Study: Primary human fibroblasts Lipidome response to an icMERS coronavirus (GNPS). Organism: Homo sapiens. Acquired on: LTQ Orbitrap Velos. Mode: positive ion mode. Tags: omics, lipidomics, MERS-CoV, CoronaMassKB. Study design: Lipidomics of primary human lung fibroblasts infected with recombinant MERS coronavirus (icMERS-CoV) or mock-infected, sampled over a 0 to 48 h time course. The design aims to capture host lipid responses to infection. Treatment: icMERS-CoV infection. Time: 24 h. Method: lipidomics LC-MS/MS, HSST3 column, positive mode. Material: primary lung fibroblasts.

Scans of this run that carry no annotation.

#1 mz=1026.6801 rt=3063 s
[227.1556, 141]|[255.2383, 222]|[283.2382, 86]|[298.2024, 55]|[309.2752, 35]|[341.3979, 51]|[443.4114, 35]|[497.5504, 110]|[520.4971, 41]|[521.4234, 61]|[522.5099, 89]|[557.4482, 72]|[582.4210, 34]|[585.5648, 52]|[647.4336, 48]|[681.5969, 35]|[701.3333, 51]|[753.4929, 46]|[797.6930, 54]|[804.7683, 38]|[807.6765, 34]|[812.9221, 44]|[862.7717, 36]|[885.8566, 36]|[895.6476, 36]|[896.8738, 35]|[903.9635, 67]|[912.8098, 43]|[917.7656, 78]|[933.0078, 51]|[938.4355, 68]|[968.4220, 42]|[988.6486, 51]|[991.9153, 42]|[1008.8240, 1000]|[1009.7828, 881]

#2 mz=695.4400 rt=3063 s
[109.1011, 27]|[123.0802, 15]|[125.0000, 32]|[137.0958, 54]|[146.9809, 35]|[151.1110, 32]|[153.0909, 29]|[165.0918, 21]|[175.1455, 19]|[179.1426, 23]|[184.0731, 1000]|[185.0766, 333]|[186.0773, 278]|[187.0814, 24]|[193.1583, 105]|[221.1530, 502]|[227.1996, 26]|[228.2029, 26]|[256.2343, 17]|[281.2469, 24]|[307.1087, 178]|[309.2787, 24]|[363.1713, 926]|[419.2339, 304]|[459.2657, 18]|[475.2934, 30]|[480.2413, 19]|[499.2606, 67]|[527.2549, 127]|[535.2957, 37]|[536.3023, 18]|[555.3239, 52]|[583.3185, 84]|[591.3557, 17]|[639.3818, 52]|[647.4206, 14]

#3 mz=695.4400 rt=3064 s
[184.0638, 136]|[185.0877, 39]|[186.0807, 30]|[336.2911, 41]|[337.2498, 26]|[359.3616, 12]|[363.2361, 102]|[418.4436, 14]|[419.3203, 299]|[475.3416, 402]|[509.4674, 14]|[537.4853, 17]|[554.6849, 19]|[565.5111, 33]|[570.5894, 41]|[571.6166, 24]|[583.4036, 108]|[593.5569, 32]|[611.5141, 40]|[619.4897, 10]|[621.4958, 69]|[639.4767, 1000]|[640.3165, 25]|[647.5397, 795]|[648.2036, 33]|[649.0766, 11]|[661.4927, 45]|[676.8403, 17]|[677.6686, 108]

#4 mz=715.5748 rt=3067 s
[184.0129, 1000]|[184.8523, 31]|[531.5051, 41]|[532.5375, 31]|[655.4949, 300]|[656.5273, 193]|[696.9117, 12]|[697.6847, 190]|[698.6293, 10]

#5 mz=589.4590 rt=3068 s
[249.2381, 33]|[253.1720, 58]|[259.2431, 30]|[263.3255, 56]|[265.2508, 34]|[319.2947, 67]|[325.2154, 66]|[327.3293, 88]|[339.4057, 129]|[341.3725, 85]|[429.4237, 25]|[459.5024, 28]|[463.4708, 30]|[473.5244, 46]|[487.5272, 42]|[495.1842, 31]|[501.3939, 45]|[513.4924, 47]|[515.5749, 68]|[527.6188, 25]|[529.5692, 135]|[531.4534, 406]|[532.2356, 36]|[533.5274, 184]|[538.2446, 31]|[543.4966, 110]|[544.6323, 38]|[545.6689, 35]|[553.6501, 136]|[554.6233, 32]|[557.7716, 35]|[559.7362, 35]|[570.6240, 117]|[571.6068, 1000]|[572.5458, 90]|[581.0114, 25]

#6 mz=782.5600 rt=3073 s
[184.0253, 1000]|[184.9800, 249]|[185.9834, 73]|[207.9256, 14]|[597.6131, 18]|[599.6210, 12]|[641.5626, 77]|[695.5603, 28]|[722.6171, 19]|[723.5588, 109]|[764.7239, 51]|[765.6499, 16]

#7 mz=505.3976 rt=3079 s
[149.0305, 24]|[179.1284, 27]|[202.9252, 30]|[221.1692, 32]|[225.2063, 28]|[250.2169, 25]|[267.3091, 74]|[282.1312, 30]|[283.0434, 32]|[289.3382, 23]|[291.1866, 29]|[295.2553, 34]|[296.2505, 43]|[319.2395, 24]|[351.3634, 27]|[359.3746, 28]|[361.3555, 44]|[365.7039, 27]|[393.4650, 23]|[421.4628, 23]|[431.4768, 36]|[446.5431, 25]|[447.4461, 50]|[448.7686, 87]|[449.4842, 130]|[450.4942, 29]|[459.4878, 61]|[469.4798, 98]|[473.5527, 70]|[475.4883, 124]|[477.5787, 48]|[487.4584, 1000]|[488.2749, 97]|[489.1155, 32]|[497.0900, 72]|[497.9580, 25]

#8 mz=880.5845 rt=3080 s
[184.2040, 226]|[184.9443, 100]|[281.2929, 80]|[284.2691, 188]|[287.0933, 376]|[309.3185, 356]|[519.3990, 71]|[520.4911, 65]|[553.6163, 66]|[581.6823, 64]|[584.4767, 93]|[611.6168, 64]|[625.6813, 105]|[638.5803, 82]|[695.7046, 73]|[736.8489, 65]|[762.8628, 108]|[793.7012, 216]|[795.8359, 89]|[799.7738, 104]|[804.8663, 134]|[806.5768, 66]|[810.6400, 86]|[820.9639, 112]|[821.6888, 99]|[822.7209, 247]|[827.9153, 68]|[834.9021, 76]|[843.1036, 82]|[844.6071, 88]|[845.8842, 123]|[854.0361, 109]|[862.8621, 1000]|[863.7664, 401]|[871.2510, 125]|[872.3102, 64]

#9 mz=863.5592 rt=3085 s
[309.2540, 63]|[331.2773, 36]|[339.3813, 37]|[369.2299, 30]|[371.2145, 36]|[520.5498, 49]|[521.6180, 50]|[539.7483, 40]|[577.7231, 87]|[581.3792, 101]|[603.7311, 168]|[651.6803, 31]|[676.6616, 55]|[677.7690, 108]|[678.6736, 1000]|[691.8053, 40]|[716.7784, 43]|[731.7964, 58]|[732.6968, 317]|[737.7061, 34]|[765.7872, 44]|[773.7538, 35]|[775.5559, 40]|[776.6425, 38]|[778.8108, 92]|[787.9071, 71]|[793.3342, 38]|[803.8483, 88]|[805.1642, 101]|[805.9508, 41]|[822.5066, 42]|[827.8632, 46]|[831.7626, 92]|[845.8120, 479]|[846.9764, 53]|[847.9120, 62]

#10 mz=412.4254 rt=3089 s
[301.3301, 56]|[370.0721, 12]|[380.4443, 12]|[394.4678, 1000]|[395.4252, 79]

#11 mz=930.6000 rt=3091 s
[283.2429, 104]|[287.0064, 347]|[297.2985, 454]|[309.2723, 735]|[310.2375, 115]|[323.2258, 393]|[375.2368, 124]|[384.3138, 109]|[470.4533, 164]|[484.5163, 210]|[577.5159, 146]|[591.6427, 138]|[649.5536, 106]|[671.0085, 122]|[736.6267, 158]|[743.7703, 136]|[744.6848, 181]|[745.7002, 138]|[752.7566, 105]|[789.0635, 105]|[806.7798, 156]|[810.8787, 118]|[812.1400, 116]|[818.7924, 114]|[828.7825, 106]|[867.4829, 216]|[869.6168, 203]|[870.8445, 319]|[871.7495, 105]|[895.9364, 164]|[898.7603, 299]|[912.3054, 383]|[912.9987, 1000]|[913.8630, 262]|[914.4719, 232]|[921.7272, 142]

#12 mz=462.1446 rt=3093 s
[95.0858, 112]|[106.8904, 84]|[109.1012, 227]|[123.1166, 130]|[137.1321, 88]|[149.0449, 183]|[167.0554, 64]|[341.0175, 156]|[342.0175, 530]|[359.0284, 377]|[360.0280, 1000]|[364.7587, 68]|[381.3398, 72]|[422.9253, 59]|[430.0872, 281]

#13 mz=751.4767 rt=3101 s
[184.0374, 27]|[609.5835, 10]|[610.5804, 104]|[647.5179, 203]|[692.5940, 11]|[705.5125, 1000]|[706.3590, 12]

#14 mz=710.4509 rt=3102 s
[95.0856, 48]|[106.8897, 53]|[115.1332, 41]|[120.9660, 100]|[139.1781, 39]|[155.1188, 42]|[164.0077, 255]|[169.9237, 42]|[184.0730, 1000]|[185.0761, 155]|[186.0770, 57]|[195.2148, 40]|[223.2695, 43]|[227.1986, 51]|[239.9212, 38]|[262.2516, 133]|[264.2707, 53]|[283.2627, 53]|[292.9895, 44]|[307.2694, 72]|[309.2787, 64]|[311.2926, 140]|[333.7424, 37]|[378.0526, 43]|[457.8102, 53]|[478.9315, 47]|[523.8167, 41]|[547.4722, 241]|[569.4535, 239]|[599.2321, 55]|[647.4180, 136]|[663.6353, 43]|[682.2360, 44]|[704.5603, 45]

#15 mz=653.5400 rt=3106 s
[145.1336, 141]|[155.0471, 108]|[159.1211, 142]|[161.1479, 131]|[169.1134, 109]|[171.1501, 135]|[173.1750, 129]|[183.1136, 101]|[185.1819, 91]|[187.1565, 102]|[201.1553, 102]|[209.1863, 95]|[211.2386, 95]|[215.1445, 137]|[229.2648, 116]|[247.2687, 93]|[255.3105, 104]|[259.3018, 108]|[269.2143, 108]|[297.2581, 92]|[339.3170, 465]|[341.4023, 286]|[342.4178, 274]|[353.3491, 82]|[369.3647, 119]|[371.3401, 556]|[387.4023, 213]|[445.3686, 91]|[537.6018, 83]|[579.5567, 183]|[595.6018, 218]|[597.4647, 611]|[607.6583, 106]|[621.5856, 106]|[635.5866, 1000]|[636.6560, 317]

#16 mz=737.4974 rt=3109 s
[184.0612, 61]|[275.7916, 27]|[481.3658, 30]|[482.3573, 27]|[495.4856, 45]|[499.2797, 25]|[505.7697, 28]|[521.5988, 53]|[551.6313, 55]|[552.6102, 638]|[553.4489, 25]|[592.7154, 31]|[596.5923, 302]|[605.4736, 28]|[606.7686, 56]|[618.4291, 35]|[633.7615, 34]|[636.6365, 39]|[639.5563, 385]|[647.5696, 52]|[649.7341, 38]|[659.4495, 29]|[661.6094, 26]|[677.7389, 71]|[678.6888, 256]|[679.5471, 1000]|[680.3909, 52]|[691.8264, 29]|[694.9183, 30]|[701.5487, 33]|[702.7311, 65]|[703.5482, 28]|[705.7313, 42]|[719.6616, 231]|[720.5621, 98]|[730.8801, 61]

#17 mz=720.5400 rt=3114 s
[124.9997, 11]|[184.0730, 1000]|[185.0767, 231]|[186.0773, 106]|[720.5402, 25]

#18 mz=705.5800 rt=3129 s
[104.1069, 12]|[124.9996, 26]|[184.0730, 1000]|[185.0766, 261]|[186.0773, 107]

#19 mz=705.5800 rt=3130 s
[184.0793, 1000]|[185.0542, 271]|[186.0319, 90]|[686.7174, 86]|[687.6805, 109]

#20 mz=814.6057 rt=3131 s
[184.0428, 340]|[185.0255, 35]|[227.2267, 20]|[233.2299, 19]|[272.2729, 17]|[277.2855, 33]|[283.2763, 968]|[284.2619, 18]|[327.3819, 16]|[384.8175, 18]|[402.3405, 17]|[415.4597, 25]|[492.5380, 18]|[571.5522, 22]|[599.6273, 16]|[627.7274, 172]|[628.7054, 242]|[629.6872, 1000]|[631.5934, 53]|[671.6034, 46]|[672.7338, 39]|[673.6646, 575]|[674.6421, 25]|[693.9099, 16]|[702.7412, 24]|[703.7297, 29]|[716.7095, 55]|[738.7896, 25]|[754.7067, 53]|[755.6002, 261]|[756.7324, 162]|[778.7238, 44]|[779.8594, 38]|[782.6761, 37]|[796.7626, 258]|[797.6920, 74]

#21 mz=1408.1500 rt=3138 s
[367.1837, 14]|[685.8177, 20]|[686.8049, 34]|[687.7648, 17]|[703.7301, 658]|[704.7217, 1000]|[705.6858, 413]|[706.4303, 18]|[717.7869, 27]|[718.7394, 45]|[719.7726, 14]|[807.8176, 14]|[886.2240, 34]|[886.8528, 307]|[887.8037, 720]|[888.7968, 385]

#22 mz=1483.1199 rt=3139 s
[685.6893, 15]|[702.7556, 13]|[703.7336, 438]|[717.6996, 26]|[780.6895, 769]|[781.5778, 10]|[794.7025, 78]|[883.8544, 16]|[886.9142, 14]|[904.7429, 11]|[963.7620, 1000]|[964.7725, 14]|[1424.3126, 11]

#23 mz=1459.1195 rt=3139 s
[685.6899, 24]|[703.6740, 588]|[704.6638, 13]|[717.7449, 39]|[754.7122, 13]|[756.6420, 834]|[757.5465, 14]|[770.6925, 100]|[859.7738, 20]|[880.6602, 16]|[886.7738, 17]|[937.8977, 10]|[939.1510, 114]|[939.7623, 1000]|[940.4553, 38]|[1400.4377, 14]

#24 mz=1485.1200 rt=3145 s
[98.9841, 39]|[104.1070, 15]|[124.9996, 104]|[184.0730, 1000]|[185.0766, 115]|[186.0773, 20]

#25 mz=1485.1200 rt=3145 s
[685.6914, 12]|[686.7584, 20]|[703.6886, 377]|[704.7111, 444]|[705.6971, 141]|[717.7887, 17]|[718.6771, 25]|[780.6920, 514]|[781.7220, 783]|[782.6917, 273]|[794.7103, 46]|[795.7239, 82]|[796.7360, 34]|[884.7786, 16]|[887.8660, 14]|[905.8278, 14]|[963.8403, 637]|[964.7933, 1000]|[965.7671, 405]|[966.7557, 10]|[1425.3014, 19]|[1426.2922, 16]

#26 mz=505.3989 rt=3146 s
[137.1517, 13]|[181.0610, 19]|[255.1317, 15]|[281.1860, 49]|[282.1267, 27]|[283.1259, 46]|[343.0414, 18]|[345.3456, 16]|[363.3699, 15]|[379.3159, 12]|[389.6651, 14]|[393.4673, 38]|[415.1338, 14]|[417.2606, 75]|[427.7024, 15]|[428.5191, 24]|[429.4933, 30]|[431.6953, 19]|[445.6688, 21]|[449.5515, 97]|[451.4529, 20]|[459.6551, 23]|[463.4940, 30]|[469.7904, 114]|[486.3621, 16]|[487.5577, 1000]|[488.4810, 135]|[489.3243, 42]|[490.5010, 21]|[496.8061, 38]

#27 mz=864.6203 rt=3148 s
[184.0372, 36]|[261.1986, 15]|[297.3477, 13]|[309.3546, 29]|[373.1837, 15]|[438.3433, 25]|[520.6664, 61]|[521.6382, 113]|[522.5819, 159]|[539.6560, 26]|[540.6274, 59]|[564.5649, 13]|[609.5429, 17]|[628.9369, 29]|[632.8279, 14]|[647.4901, 24]|[651.6963, 16]|[679.6699, 438]|[683.7623, 25]|[702.6339, 26]|[707.6407, 14]|[719.7627, 35]|[732.8986, 21]|[733.7623, 75]|[734.8447, 17]|[781.1223, 12]|[783.8685, 18]|[788.7637, 45]|[806.5640, 203]|[807.1714, 23]|[829.7051, 16]|[844.9298, 50]|[846.7448, 1000]|[847.7344, 91]|[848.3922, 17]|[855.8730, 18]

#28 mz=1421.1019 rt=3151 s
[685.7385, 26]|[703.6837, 535]|[717.7921, 43]|[718.6656, 697]|[719.5734, 10]|[732.6921, 92]|[821.8361, 12]|[842.6857, 12]|[886.8561, 16]|[900.4481, 16]|[901.7513, 1000]

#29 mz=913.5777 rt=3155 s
[95.0853, 61]|[106.8891, 33]|[109.1013, 30]|[131.0855, 29]|[143.0855, 28]|[145.1006, 32]|[157.1004, 61]|[171.1150, 48]|[173.1317, 29]|[183.1171, 25]|[184.0728, 751]|[185.0777, 39]|[185.1318, 41]|[187.1473, 27]|[199.1483, 54]|[201.1633, 32]|[213.1632, 46]|[215.1790, 79]|[227.1800, 35]|[227.2015, 45]|[241.1938, 34]|[295.2407, 131]|[311.2378, 27]|[313.2518, 447]|[317.0634, 38]|[329.2471, 55]|[329.6682, 25]|[335.0711, 55]|[341.3040, 479]|[369.2780, 1000]|[387.2884, 87]|[406.6824, 25]|[653.5493, 513]|[670.2914, 31]|[671.5594, 39]|[764.1542, 25]

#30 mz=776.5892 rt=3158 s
[184.0634, 805]|[184.9033, 21]|[227.2465, 11]|[309.3079, 44]|[385.3783, 21]|[392.4055, 23]|[512.4465, 13]|[522.4288, 15]|[524.5236, 12]|[553.7681, 11]|[577.6393, 128]|[591.6123, 1000]|[592.3526, 53]|[593.6992, 19]|[596.6882, 14]|[604.6510, 12]|[617.9537, 10]|[635.6821, 84]|[717.5345, 147]|[718.6859, 173]|[741.0138, 12]|[741.8235, 10]|[757.9072, 30]|[758.8633, 155]|[759.7948, 52]|[768.3970, 10]
